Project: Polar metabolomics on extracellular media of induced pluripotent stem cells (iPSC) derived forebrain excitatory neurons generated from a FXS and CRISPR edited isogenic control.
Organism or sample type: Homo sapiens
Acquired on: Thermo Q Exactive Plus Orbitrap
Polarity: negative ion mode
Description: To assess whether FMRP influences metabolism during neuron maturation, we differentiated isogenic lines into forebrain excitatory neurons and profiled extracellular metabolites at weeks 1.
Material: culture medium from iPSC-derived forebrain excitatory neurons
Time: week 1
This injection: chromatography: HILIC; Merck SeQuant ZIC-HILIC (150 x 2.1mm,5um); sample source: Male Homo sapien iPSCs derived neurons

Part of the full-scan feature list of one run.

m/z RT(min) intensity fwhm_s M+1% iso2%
130.086 4.84 5.2e5 139 - -
147.044 4.86 3.6e6 4 - -
111.019 4.88 4.8e5 136 - -
249.049 4.88 3.8e5 25 - -
416.098 4.88 3.4e5 27 - -
170.996 4.88 2.9e5 36 - -
204.064 4.88 2.9e5 26 - -
408.142 4.89 4.6e5 14 20 3
243.062 4.89 3.9e5 14 - -
237.124 4.91 1.1e6 29 - -
180.066 4.91 7.0e5 16 11 -
134.046 4.91 7.0e5 11 - -
282.135 4.91 5.7e5 13 13 1
170.091 4.91 4.8e5 14 - -
326.125 4.91 2.7e6 15 17 -
164.071 4.93 8.8e7 14 10 -
147.044 4.93 4.0e6 9 10 -
351.133 4.93 9.8e5 19 19 -
206.082 4.93 5.6e5 16 - -
165.068 4.93 3.8e5 13 - -
169.097 4.95 4.9e5 29 - -
106.040 4.98 9.8e6 7 - -
81.044 4.98 5.8e5 26 - -
164.079 4.98 4.3e5 14 - -
87.044 4.98 3.7e5 32 - -
192.066 5.00 3.3e5 23 - -
89.023 5.05 3.2e6 6 - -
328.046 5.07 1.2e6 17 10 -
292.141 5.12 6.2e5 23 14 3
135.030 5.14 4.9e5 19 - -
89.023 5.19 2.0e7 7 - -
106.040 5.19 9.2e6 7 - -
132.056 5.19 2.6e6 17 - -
91.029 5.19 1.2e6 17 - -
89.023 5.24 2.2e7 6 3 -
187.041 5.27 8.7e5 6 - -
166.053 5.29 1.0e6 19 - -
93.033 5.29 5.6e5 27 - -
89.023 5.31 2.1e7 9 - -
468.130 5.32 4.5e5 5 20 -
146.965 5.36 1.0e6 10 - -
134.046 5.36 5.3e5 6 - -
322.069 5.41 7.8e5 6 7 4
209.949 5.41 4.8e5 7 - -
132.056 5.43 2.3e6 6 - -
130.040 5.43 8.3e5 4 - -
92.024 5.43 8.2e5 11 - -
82.028 5.43 7.2e5 63 - -
188.092 5.43 3.0e5 17 - -
196.072 5.48 3.4e5 20 - -
130.040 5.50 8.5e5 7 11 -
76.969 5.55 3.7e5 83 - -
122.975 5.58 7.4e5 10 - -
81.044 5.58 3.7e5 6 - -
79.955 5.62 1.5e6 8 - -
237.068 5.63 3.0e5 14 - -
83.024 5.65 1.7e6 7 - -
94.979 5.65 1.6e6 69 - -
131.035 5.65 1.2e6 7 - -
235.076 5.65 5.6e5 14 - -
80.964 5.65 3.8e5 10 - -
237.091 5.67 2.8e8 16 8 5
238.089 5.67 1.5e6 16 - -
130.092 5.67 8.3e5 8 - -
93.033 5.67 5.6e5 7 - -
475.191 5.67 2.2e7 13 19 8
259.073 5.67 7.6e5 23 - -
134.046 5.69 5.1e5 33 - -
239.095 5.70 1.9e6 16 9 -
240.090 5.70 1.1e6 16 - -
237.107 5.70 6.1e5 17 - -
128.034 5.72 9.5e6 17 5 -
130.088 5.72 1.4e6 7 - -
130.091 5.72 1.1e6 8 - -
130.090 5.72 1.1e6 11 - -
237.111 5.72 3.8e5 10 - -
237.058 5.72 4.1e5 7 - -
107.035 5.74 4.5e6 13 - -
109.039 5.74 1.9e6 6 - -
122.975 5.74 1.3e6 44 - -
79.955 5.74 1.2e6 7 - -
137.103 5.74 3.8e5 17 - -
130.086 5.76 1.4e8 17 0 -
131.090 5.76 9.2e6 14 3 -
237.129 5.76 3.7e5 6 - -
94.979 5.81 1.6e6 10 - -
130.040 5.81 7.3e5 6 - -
114.055 5.81 4.4e5 17 - -
80.964 5.83 4.7e5 9 - -
130.094 5.83 3.1e5 13 - -
130.040 5.88 1.2e6 4 - -
123.055 5.88 4.8e5 39 - -
189.077 5.88 4.3e5 31 11 -
93.008 5.88 3.8e5 33 - -
173.046 5.88 3.6e5 29 - -
225.089 5.88 3.1e5 3 - -
133.040 5.88 3.0e5 31 - -
148.043 5.90 2.5e6 11 - -
145.051 5.90 1.9e6 9 - -
131.035 5.90 1.6e6 24 - -
121.051 5.90 1.1e6 30 - -
133.051 5.90 7.2e5 43 - -
105.045 5.90 6.8e5 26 - -
90.008 5.90 6.0e5 41 - -
203.082 5.93 1.3e7 17 11 -
497.173 5.95 3.4e6 10 18 8
118.040 5.95 9.2e5 17 - -
130.040 5.95 7.7e5 6 - -
213.089 5.95 3.6e5 27 - -
116.049 5.95 2.9e5 16 - -
516.224 5.96 9.5e5 13 22 4
107.035 5.98 5.1e6 26 5 -
109.040 5.98 2.2e6 29 5 -
145.051 5.98 2.1e6 6 - -
83.024 5.98 1.8e6 21 - -
91.029 5.98 1.2e6 26 6 -
92.024 5.98 8.8e5 33 - -
134.035 5.98 8.4e5 41 - -
136.051 5.98 7.7e5 22 - -
122.035 5.98 7.4e5 44 - -
81.044 5.98 5.7e5 43 - -
150.066 5.98 5.0e5 19 - -
411.057 5.98 3.7e5 10 17 11
121.040 5.98 3.6e5 33 - -
95.024 5.98 3.5e5 23 - -
111.019 5.98 3.5e5 174 - -
110.035 5.98 3.0e5 50 - -
463.164 6.00 5.2e5 10 22 3
322.069 6.02 8.1e5 9 8 5
225.064 6.05 3.0e5 16 12 -
158.081 6.07 6.3e5 14 6 -
278.125 6.10 1.4e6 14 13 2
130.040 6.10 5.3e5 7 - -
93.033 6.17 5.4e5 45 - -
80.964 6.19 4.7e5 32 - -
132.056 6.29 1.9e6 13 - -
145.051 6.29 1.5e6 16 - -
134.046 6.29 4.5e5 25 - -
166.053 6.31 1.0e6 35 9 5
174.076 6.34 5.2e5 23 - -
172.957 6.34 4.5e5 72 - -
106.040 6.36 4.9e6 6 - -
132.056 6.36 1.5e6 10 - -
106.040 6.48 5.0e6 7 - -
122.975 6.51 6.7e5 6 - -
116.066 6.51 4.2e5 11 - -
186.113 6.53 4.8e5 44 11 -
116.071 6.55 7.3e7 16 0 -
80.964 6.55 4.6e5 6 - -
134.046 6.55 4.5e5 16 - -
106.980 6.55 4.0e5 65 - -
117.074 6.58 4.1e6 16 8 -
107.035 6.58 3.1e6 11 - -
132.056 6.58 1.6e6 9 - -
93.033 6.58 4.9e5 7 - -
106.040 6.60 5.2e6 7 - -
116.066 6.60 5.1e5 6 - -
116.075 6.60 5.0e5 17 12 63
116.074 6.60 4.4e5 16 13 72
80.964 6.62 4.2e5 10 - -
116.066 6.65 3.8e5 10 - -
172.061 6.67 4.2e6 21 - -
128.071 6.67 7.2e5 21 - -
340.104 6.72 9.0e5 14 17 -
237.124 6.72 8.3e5 79 - -
122.975 6.72 8.2e5 13 - -
82.028 6.72 4.1e5 4 - -
81.044 6.72 3.4e5 62 - -
173.064 6.72 3.1e5 21 - -
306.120 6.74 1.1e6 15 14 3
134.046 6.74 4.5e5 7 - -
94.979 6.77 2.8e6 47 - -
117.074 6.77 1.6e6 10 - -
76.969 6.79 7.1e5 106 - -
145.051 6.81 1.7e6 19 - -
91.029 6.81 9.1e5 7 5 -
93.033 6.81 5.6e5 11 - -
134.046 6.81 4.7e5 7 - -
169.097 6.81 4.3e5 26 - -
82.028 6.81 4.1e5 45 - -
204.089 6.81 3.3e5 128 - -
105.018 6.81 2.9e5 14 - -
114.055 6.84 9.3e7 14 6 -
106.040 6.84 7.6e6 14 - -
107.035 6.84 4.4e6 10 - -
132.056 6.84 2.1e6 13 - -
130.040 6.84 8.9e5 7 - -
148.051 6.84 7.5e5 24 6 -
90.008 6.84 6.6e5 21 - -
92.024 6.84 5.4e5 34 - -
202.048 6.84 5.2e5 21 12 -
136.051 6.84 5.0e5 20 - -
152.001 6.84 3.6e5 33 - -
115.052 6.84 3.4e5 6 - -
170.996 6.84 3.2e5 85 - -
214.073 6.84 3.0e5 10 - -
265.044 6.86 4.3e5 13 - -
180.066 6.89 1.1e7 14 10 -
383.123 6.89 1.1e6 11 20 -
114.058 6.89 5.6e5 13 14 -
186.086 6.91 4.5e5 16 - -
216.099 6.93 1.7e7 16 9 -
301.077 6.93 7.9e5 13 8 -
419.155 6.93 4.8e5 11 23 3
80.964 6.93 4.4e5 13 - -
134.046 6.93 4.1e5 14 - -
112.039 6.93 3.7e5 94 - -
198.088 6.96 3.4e5 14 - -
130.086 6.98 6.7e6 82 - -
91.029 6.98 6.9e5 56 - -
107.035 7.00 2.7e6 13 - -
135.029 7.20 2.3e6 12 5 1
166.053 7.20 8.4e5 17 - -
134.046 7.20 3.4e5 9 - -
107.035 7.24 2.5e6 36 - -
132.056 7.24 1.2e6 22 - -
80.916 7.44 6.9e5 14 - -
135.029 7.46 2.2e6 10 5 -
165.040 7.46 7.3e5 10 - -
78.918 7.46 6.5e5 14 - -
134.046 7.46 4.5e5 30 - -
293.176 7.46 3.4e5 13 17 -
295.097 7.46 3.0e5 12 10 -
106.040 7.51 5.3e6 74 - -
208.934 7.51 1.6e6 17 - -
165.836 7.51 1.6e6 19 - -
210.931 7.51 6.7e5 17 - -
133.051 7.51 6.0e5 35 - -
130.040 7.51 5.7e5 35 - -
330.919 7.51 3.1e5 13 23 41
163.839 7.53 1.5e6 19 - -
167.833 7.53 4.7e5 19 - -
75.007 7.53 2.9e5 56 - -
378.152 7.54 8.4e5 10 16 3
312.909 7.54 2.9e5 14 28 46
292.104 7.56 8.9e6 9 12 2
162.842 7.56 1.8e6 16 - -
164.839 7.56 1.6e6 14 - -
96.968 7.56 1.4e6 12 - -
166.834 7.56 7.8e5 14 - -
168.831 7.56 3.0e5 14 - -
128.891 7.58 2.8e6 12 14 -
94.924 7.58 1.2e6 13 - -
286.912 7.58 7.9e5 13 - -
144.869 7.58 4.6e5 10 - -
146.866 7.58 4.5e5 10 - -
288.909 7.58 3.4e5 14 - -
198.954 7.58 3.1e5 13 - -
169.097 7.58 2.9e5 13 - -
130.888 7.61 3.4e6 9 12 41
92.927 7.61 1.6e6 14 - -
232.925 7.61 9.3e5 13 - -
217.048 7.65 1.4e7 13 7 35
280.104 7.65 8.0e6 12 11 2
181.071 7.65 2.6e6 14 7 -
160.061 7.65 2.5e6 14 6 -
285.046 7.65 9.2e5 12 6 5
98.966 7.65 6.5e5 17 - -
80.964 7.65 4.8e5 32 - -
236.077 7.65 4.6e5 12 8 -
207.068 7.65 3.9e5 13 - -
379.115 7.65 3.8e5 9 16 3
142.050 7.65 3.7e5 35 - -
236.114 7.65 3.3e5 10 11 -
132.867 7.65 3.2e5 33 - -
250.093 7.68 4.6e5 10 - -
134.894 7.70 5.0e5 27 - -
175.062 7.70 4.0e5 68 - -
132.056 7.73 1.6e6 27 - -
136.051 7.73 4.8e5 75 - -
197.807 7.73 4.1e5 27 - -
338.063 7.73 3.1e5 10 12 33
195.810 7.73 2.9e5 27 - -
80.964 7.78 4.6e5 14 - -
369.121 7.80 2.9e5 11 12 2
215.032 7.82 9.3e6 16 7 35
176.009 7.82 4.2e5 12 - -
107.035 7.85 2.2e6 9 - -
72.008 7.85 4.5e5 7 - -
300.130 7.87 4.2e5 10 14 -
74.023 7.90 3.5e6 14 - -
114.055 7.90 2.9e6 20 - -
118.050 7.92 4.7e7 14 4 -
298.115 7.92 7.9e6 13 11 -
259.091 7.92 2.5e6 11 10 1
306.100 7.92 5.6e5 13 - -
134.046 7.92 3.4e5 39 - -
83.024 7.94 7.7e5 61 - -
203.028 7.94 3.6e5 13 - -
108.019 7.94 2.9e5 27 - -
290.088 7.97 3.3e5 13 13 3
165.040 7.99 1.2e6 14 6 -
113.023 8.04 6.2e5 16 - -
295.103 8.04 3.5e5 10 14 -
107.035 8.06 3.0e6 12 - -
132.056 8.06 1.3e6 35 - -
131.035 8.06 1.1e6 19 - -
118.040 8.06 6.4e5 32 - -
83.024 8.06 6.4e5 16 - -
91.029 8.06 6.3e5 19 - -
122.035 8.06 5.0e5 74 - -
120.056 8.06 4.7e5 37 - -
80.964 8.06 4.2e5 14 - -
88.039 8.09 3.2e6 7 - -
130.050 8.09 2.4e6 13 6 -
310.115 8.09 6.4e5 10 13 4
179.055 8.14 8.7e5 26 7 -
367.105 8.16 2.8e6 19 14 -
161.045 8.16 9.2e5 27 - -
366.109 8.16 6.9e5 19 - -
101.023 8.16 4.7e5 35 - -
71.012 8.16 3.8e5 24 - -
334.126 8.16 3.2e5 13 - -
154.061 8.18 1.4e7 27 7 1
116.071 8.18 3.3e6 139 - -
307.115 8.18 5.1e5 12 12 -
93.045 8.18 2.9e5 26 - -
85.028 8.21 3.0e5 35 - -
114.055 8.23 1.9e6 75 - -
121.028 8.23 3.1e5 93 - -
325.126 8.26 9.7e5 11 13 -
113.023 8.26 9.2e5 19 7 -
322.114 8.26 7.2e5 16 - -
145.061 8.28 1.5e7 14 6 -
127.050 8.28 1.4e6 14 6 -
131.035 8.28 7.1e5 6 - -
91.029 8.28 5.1e5 20 - -
74.023 8.28 4.3e5 4 - -
193.035 8.30 8.9e6 14 7 1
124.006 8.30 9.6e5 16 - -
175.024 8.30 3.3e5 16 - -
313.113 8.31 9.5e5 12 14 2
167.043 8.35 4.1e5 20 - -
74.023 8.35 3.9e5 4 - -
128.034 8.38 1.5e6 26 - -
131.035 8.38 3.9e5 9 - -
146.045 8.40 4.3e5 14 - -
80.964 8.40 3.5e5 7 - -
266.088 8.42 1.1e6 13 10 -
131.045 8.42 9.2e5 16 6 -
487.179 8.43 1.1e6 10 19 5
130.086 8.45 4.5e6 90 - -
341.109 8.47 1.2e6 13 14 -
473.163 8.48 3.0e5 11 20 -
107.035 8.50 1.6e6 17 - -
496.179 8.50 8.1e5 14 22 5
83.024 8.50 4.8e5 6 - -
136.051 8.50 3.1e5 13 - -
404.105 8.52 3.1e5 13 16 3
104.034 8.62 6.1e6 6 - -
83.024 8.67 8.0e5 20 - -
446.152 8.67 5.1e5 13 18 4
105.037 8.74 4.4e5 14 - -
80.964 8.74 3.7e5 23 - -
281.087 8.74 1.1e6 17 - -
94.979 8.76 2.3e6 71 - -
74.023 8.76 2.1e6 16 - -
189.012 8.76 4.6e5 14 - -
231.060 8.77 2.1e6 13 7 1
151.062 8.79 5.6e5 12 - -
174.040 8.81 7.3e5 12 7 -
76.969 8.81 5.6e5 7 - -
131.035 8.83 5.6e5 33 - -
91.029 8.83 4.6e5 28 - -
126.935 8.88 3.3e5 12 - -
80.964 8.91 3.7e5 39 - -
132.056 8.95 8.2e5 4 - -
136.043 8.95 3.4e5 10 - -
94.979 9.00 2.5e6 44 - -
76.969 9.00 5.6e5 17 - -
90.970 9.03 3.2e5 4 - -
132.056 9.08 6.8e5 7 - -
134.046 9.12 3.0e5 35 - -
172.957 9.15 3.7e5 33 - -
90.970 9.15 3.2e5 7 - -
294.083 9.15 1.0e6 12 10 3
112.039 9.20 5.5e5 12 6 -
107.035 9.22 1.8e6 12 - -
132.056 9.22 8.9e5 10 - -
91.029 9.22 4.3e5 19 - -
130.040 9.22 3.6e5 9 - -
90.970 9.22 3.1e5 6 - -
112.039 9.37 3.3e5 26 - -
85.028 9.42 3.1e5 4 - -
91.029 9.44 3.3e5 6 - -
89.023 9.46 9.8e5 9 - -
72.992 9.49 4.2e5 9 - -
101.023 9.51 6.9e5 7 - -
85.028 9.51 5.6e5 6 - -
71.012 9.51 3.3e5 4 - -
193.025 9.54 3.4e5 12 - -
107.035 9.56 2.1e6 12 - -
145.051 9.56 7.6e5 13 - -
118.040 9.56 5.0e5 22 - -
126.935 9.59 3.4e5 44 - -
103.002 9.61 1.1e6 15 5 -
101.023 9.61 8.4e5 6 5 -
72.992 9.61 6.3e5 7 - -
625.086 9.61 3.9e5 23 21 -
193.035 9.63 5.4e7 22 7 1
